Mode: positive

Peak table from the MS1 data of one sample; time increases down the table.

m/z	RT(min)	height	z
149.027	12.62	3.4e1	-
145.955	12.62	2.1e1	-
528.418	12.62	7.1e0	-
117.961	12.63	1.4e1	-
241.889	12.63	1.9e1	-
115.968	12.64	3.2e1	-
113.013	12.64	2.2e1	-
482.393	12.64	8.8e0	-
429.314	12.65	1.6e1	-
101.505	12.65	7.1e0	-
115.964	12.66	3.1e1	-
101.013	12.66	9.1e0	-
163.990	12.66	8.1e0	-
130.012	12.67	9.1e0	-
142.991	12.68	1.4e1	-
130.966	12.68	1.1e1	-
224.995	12.68	7.1e0	-
154.989	12.70	2.2e1	-
101.510	12.70	7.8e0	-
363.312	12.70	6.1e0	-
113.965	12.71	3.3e1	-
100.959	12.71	8.3e0	-
468.390	12.72	2.2e1	-
113.015	12.73	2.5e1	-
407.346	12.74	1.3e1	-
101.009	12.74	1.1e1	-
169.979	12.74	6.1e0	-
165.983	12.75	2.0e1	-
241.883	12.75	1.9e1	-
156.993	12.75	1.2e1	-
153.958	12.75	7.9e0	-
178.996	12.76	7.1e0	-
184.989	12.78	4.6e1	-
429.317	12.78	3.4e1	-
125.969	12.78	1.4e1	-
185.988	12.78	7.1e0	-
130.012	12.79	1.1e1	-
124.953	12.79	6.7e0	-
158.005	12.79	1.7e1	-
111.980	12.79	1.0e1	-
158.961	12.81	4.3e1	-
468.383	12.81	1.9e1	-
143.962	12.82	4.8e1	-
154.964	12.82	1.0e1	-
188.981	12.82	7.1e0	-
113.963	12.84	3.2e1	-
165.989	12.85	1.8e1	-
167.990	12.85	6.1e0	-
112.518	12.85	2.8e1	-
182.965	12.85	2.8e1	-
424.363	12.85	1.4e1	-
114.016	12.85	1.3e1	-
158.965	12.86	3.6e1	-
241.891	12.87	2.0e1	-
101.009	12.87	7.1e0	-
385.297	12.88	2.1e1	-
159.964	12.89	6.1e0	-
100.011	12.90	1.9e1	-
451.359	12.90	8.9e0	-
130.003	12.90	7.8e0	-
113.016	12.91	3.0e1	-
157.999	12.91	1.9e1	-
145.949	12.91	1.7e1	-
142.990	12.91	1.7e1	-
128.955	12.91	1.4e1	-
137.961	12.91	1.4e1	-
102.507	12.91	6.1e0	-
363.307	12.92	2.1e1	-
223.985	12.92	1.8e1	-
112.966	12.92	7.1e0	-
128.948	12.93	1.5e1	-
339.151	12.93	9.1e0	-
143.959	12.94	3.9e1	-
146.986	12.94	1.2e1	-
531.256	12.95	1.0e1	-
491.280	12.96	1.8e1	-
101.511	12.96	7.1e0	-
509.288	12.97	2.6e1	1
338.274	12.97	2.2e1	-
313.910	12.97	1.3e1	-
111.982	12.98	7.6e0	-
140.956	12.99	1.4e1	-
141.000	13.01	2.7e1	-
114.019	13.02	9.1e0	-
465.210	13.03	9.1e0	-
243.889	13.04	2.9e1	-
101.505	13.04	1.0e1	-
228.220	13.04	9.1e0	-
184.985	13.06	5.0e1	-
157.999	13.06	1.6e1	-
366.367	13.06	1.6e1	-
165.987	13.07	2.0e1	-
125.971	13.07	1.4e1	-
100.956	13.07	7.1e0	-
156.987	13.07	1.1e1	-
112.967	13.07	9.1e0	-
112.517	13.08	2.9e1	-
313.898	13.08	1.0e1	-
113.968	13.11	2.4e1	-
128.952	13.11	1.2e1	-
531.406	13.12	1.9e1	-
117.961	13.12	1.7e1	-
100.961	13.12	8.1e0	-
101.007	13.13	8.8e0	-
546.396	13.14	1.1e1	-
570.457	13.14	1.0e1	-
363.319	13.14	1.0e1	-
873.522	13.14	7.1e0	-
110.521	13.14	6.1e0	-
578.561	13.15	7.1e0	-
182.968	13.16	3.5e1	-
101.068	13.16	1.8e1	-
117.958	13.16	1.2e1	-
101.962	13.16	8.1e0	-
113.964	13.17	3.4e1	-
113.016	13.17	3.0e1	-
182.189	13.17	8.8e0	-
380.328	13.17	7.1e0	-
149.024	13.17	7.1e0	-
138.977	13.18	9.2e0	-
353.270	13.18	1.6e1	-
112.967	13.19	7.1e0	-
115.966	13.20	3.7e1	-
156.993	13.20	1.2e1	-
286.915	13.23	6.6e0	-
117.963	13.24	1.4e1	-
101.507	13.24	1.2e1	-
137.966	13.25	1.3e1	-
128.952	13.27	1.2e1	-
487.370	13.27	9.1e0	-
143.962	13.28	5.4e1	-
102.506	13.29	8.1e0	-
111.520	13.30	5.2e1	-
195.994	13.30	7.1e0	-
241.886	13.31	2.1e1	-
154.970	13.31	1.9e1	-
101.010	13.31	1.3e1	-
335.271	13.31	9.1e0	-
223.995	13.32	2.0e1	-
337.278	13.33	3.1e1	-
146.984	13.34	7.1e0	-
110.524	13.35	6.7e0	-
354.937	13.35	6.1e0	-
114.015	13.36	1.1e1	-
256.920	13.37	1.3e1	-
182.963	13.38	3.6e1	-
140.998	13.38	3.4e1	-
158.963	13.38	3.2e1	-
158.008	13.38	1.2e1	-
435.259	13.38	6.1e0	-
145.955	13.39	2.4e1	-
241.885	13.39	2.3e1	-
142.992	13.39	1.5e1	-
243.889	13.40	3.6e1	-
417.235	13.40	1.3e1	-
141.986	13.41	3.3e1	-
140.955	13.41	1.1e1	-
125.967	13.41	1.0e1	-
112.517	13.42	3.2e1	-
110.016	13.43	2.0e1	-
243.884	13.44	3.6e1	-
465.405	13.45	7.0e0	-
101.505	13.47	8.1e0	-
113.015	13.48	3.1e1	-
110.019	13.48	2.6e1	-
142.990	13.48	1.6e1	-
178.994	13.48	1.3e1	-
186.977	13.49	3.5e1	-
337.272	13.49	2.8e1	-
124.964	13.51	8.1e0	-
100.956	13.51	7.1e0	-
101.069	13.52	1.8e1	-
137.960	13.52	1.4e1	-
537.201	13.52	1.2e1	-
286.917	13.52	8.1e0	-
101.508	13.53	1.4e1	-
341.271	13.53	7.1e0	-
101.009	13.54	1.1e1	-
141.953	13.55	2.4e1	-
473.264	13.55	1.8e1	-
505.255	13.56	3.6e1	-
539.183	13.57	4.0e1	-
491.281	13.57	2.1e1	-
100.012	13.57	1.9e1	-
185.981	13.57	6.1e0	-
154.976	13.58	1.4e1	-
506.243	13.59	1.4e1	-
313.902	13.59	1.3e1	-
536.184	13.59	8.1e0	-
101.967	13.59	7.1e0	-
112.515	13.60	3.3e1	-
541.167	13.61	1.3e1	-
338.276	13.61	1.1e1	-
399.311	13.61	1.1e1	-
138.967	13.61	9.9e0	-
505.247	13.61	4.4e1	-
542.197	13.61	8.1e0	-
102.130	13.61	6.1e0	-
270.093	13.63	3.2e1	-
182.966	13.64	3.1e1	-
186.972	13.64	2.9e1	-
337.278	13.64	2.5e1	-
639.107	13.64	1.4e1	-
125.972	13.64	9.1e0	-
483.273	13.66	2.8e1	-
114.017	13.66	1.1e1	-
128.950	13.66	9.4e0	-
146.977	13.66	8.1e0	-
421.349	13.66	6.1e0	-
505.248	13.68	4.1e1	-
223.994	13.68	2.3e1	-
506.261	13.68	1.1e1	-
110.018	13.69	2.1e1	-
111.965	13.69	9.9e0	-
491.275	13.69	9.1e0	-
883.578	13.69	7.1e0	-
100.012	13.70	1.9e1	-
401.286	13.71	9.1e0	-
117.959	13.72	1.3e1	-
125.970	13.72	7.9e0	-
145.952	13.73	2.3e1	-
848.605	13.73	1.0e1	-
835.621	13.73	9.1e0	-
112.090	13.73	6.6e0	-
137.968	13.74	1.3e1	-
140.995	13.75	3.8e1	-
158.962	13.75	2.4e1	-
101.508	13.75	1.5e1	-
452.403	13.75	1.1e1	-
195.994	13.76	6.1e0	-
186.979	13.77	3.3e1	-
101.072	13.77	1.7e1	-
144.983	13.77	1.3e1	-
834.598	13.77	1.3e1	-
241.883	13.78	1.9e1	-
101.010	13.78	1.2e1	-
184.990	13.78	5.3e1	-
182.965	13.79	2.8e1	-
165.990	13.79	1.5e1	-
137.963	13.80	1.6e1	-
102.129	13.81	8.1e0	-
524.377	13.82	1.7e1	-
443.338	13.82	1.1e1	-
124.969	13.82	6.1e0	-
115.963	13.83	2.4e1	-
639.140	13.83	7.1e0	-
146.978	13.83	9.1e0	-
188.986	13.83	7.1e0	-
187.983	13.84	1.0e1	-
878.615	13.84	7.1e0	-
241.885	13.85	2.5e1	-
158.966	13.85	2.3e1	-
141.983	13.87	4.6e1	-
145.953	13.87	2.4e1	-
141.961	13.88	2.9e1	-
149.025	13.89	8.7e0	-
137.966	13.89	1.6e1	-
452.385	13.89	1.6e1	-
790.583	13.89	1.6e1	-
142.997	13.89	1.2e1	-
110.018	13.90	2.3e1	-
117.962	13.90	1.3e1	-
101.966	13.90	6.1e0	-
182.964	13.91	3.0e1	-
112.518	13.92	3.5e1	-
100.012	13.92	1.5e1	-
114.014	13.92	1.1e1	-
702.533	13.93	1.3e1	-
140.996	13.94	4.3e1	-
178.990	13.94	9.1e0	-
101.009	13.94	8.1e0	-
223.992	13.94	2.5e1	-
243.890	13.96	4.7e1	-
284.908	13.96	2.2e1	-
113.966	13.96	1.6e1	-
313.901	13.96	1.0e1	-
100.955	13.98	7.1e0	-
241.884	13.99	1.9e1	-
293.889	13.99	7.1e0	-
443.336	14.00	8.1e0	-
730.561	14.00	6.1e0	-
256.915	14.00	1.4e1	-
113.016	14.02	3.8e1	-
145.958	14.03	2.8e1	-
140.999	14.04	4.7e1	-
165.991	14.04	1.9e1	-
167.994	14.04	7.1e0	-
244.879	14.05	1.0e1	-
223.985	14.05	2.1e1	-
795.533	14.05	1.3e1	1
282.913	14.05	7.1e0	-
424.355	14.05	7.1e0	-
141.958	14.06	2.1e1	-
790.579	14.06	1.8e1	-
103.954	14.06	9.1e0	-
137.964	14.06	9.1e0	-
284.911	14.07	2.3e1	-
142.993	14.07	2.2e1	-
927.217	14.08	7.1e0	-
243.884	14.10	5.4e1	-
445.116	14.10	4.4e1	1
313.905	14.10	9.1e0	-
496.159	14.10	8.1e0	-
746.574	14.11	1.7e1	-
297.080	14.11	1.7e1	-
463.120	14.11	1.3e1	-
438.386	14.11	9.3e0	-
614.475	14.11	7.8e0	-
429.314	14.11	7.1e0	-
552.538	14.11	6.1e0	-
186.982	14.11	3.0e1	-
372.093	14.11	9.1e0	-
182.968	14.12	3.5e1	-
241.889	14.12	1.7e1	-
113.965	14.13	1.5e1	-
380.337	14.13	1.2e1	-
117.955	14.13	1.0e1	-
751.520	14.13	9.1e0	-
355.284	14.13	9.1e0	-
291.885	14.14	1.0e1	-
580.576	14.14	7.1e0	-
606.596	14.15	7.1e0	-
101.008	14.16	1.1e1	-
167.985	14.16	7.1e0	-
285.917	14.16	7.1e0	-
158.964	14.16	1.8e1	-
102.130	14.16	6.1e0	-
100.958	14.17	9.4e0	-
113.968	14.18	1.4e1	-
548.502	14.18	9.1e0	-
610.626	14.18	6.2e0	-
163.994	14.18	6.1e0	-
243.886	14.19	5.2e1	-
335.150	14.19	3.3e1	-
101.071	14.19	2.9e1	-
280.235	14.19	9.1e0	-
634.641	14.19	9.1e0	-
522.492	14.19	8.1e0	-
138.973	14.20	1.5e1	-
286.912	14.20	1.4e1	-
564.535	14.20	9.1e0	-
142.989	14.22	2.4e1	-
223.986	14.22	2.2e1	-
256.922	14.22	1.3e1	-
245.883	14.22	3.2e1	-
632.609	14.22	6.1e0	-
526.408	14.23	1.2e1	-
284.915	14.25	2.3e1	-
497.307	14.25	2.1e1	-
712.440	14.25	2.0e1	-
100.959	14.25	1.2e1	-
149.023	14.25	8.8e0	-
508.489	14.25	7.1e0	-
733.442	14.26	3.3e1	-
614.474	14.26	1.4e1	-
384.693	14.26	7.1e0	-
538.529	14.27	1.0e1	-
145.957	14.27	2.9e1	-
182.969	14.28	3.1e1	-
182.195	14.28	9.8e0	-
112.086	14.28	9.1e0	-
377.328	14.28	7.1e0	-
186.976	14.29	3.4e1	-
101.010	14.29	1.2e1	-
140.956	14.29	1.1e1	-
154.992	14.29	6.1e0	-
113.965	14.30	2.2e1	-
352.330	14.30	1.1e1	-
146.981	14.30	8.1e0	-
578.559	14.31	1.3e1	-
592.574	14.31	7.1e0	-
596.613	14.32	1.2e1	-
620.599	14.32	1.0e1	-
617.423	14.32	3.3e1	-
575.406	14.32	8.1e0	-
633.407	14.33	5.2e1	1
599.410	14.33	4.7e1	-
597.398	14.33	1.7e1	-
642.533	14.33	9.1e0	-
243.885	14.34	5.5e1	-
600.409	14.34	3.5e1	-
142.993	14.34	1.9e1	-
526.414	14.34	1.8e1	-
158.968	14.34	1.7e1	-
156.994	14.34	1.5e1	-
138.974	14.34	1.0e1	-
608.607	14.35	9.1e0	-
490.446	14.35	7.1e0	-
715.168	14.36	7.1e0	-
165.990	14.37	2.1e1	-
241.884	14.37	1.9e1	-
117.961	14.37	1.0e1	-
606.613	14.37	8.1e0	-
562.518	14.37	7.9e0	-
101.006	14.38	1.0e1	-
224.982	14.38	6.1e0	-
115.966	14.38	3.1e1	-
144.984	14.38	1.7e1	-
580.572	14.38	1.2e1	-
507.472	14.38	6.1e0	-
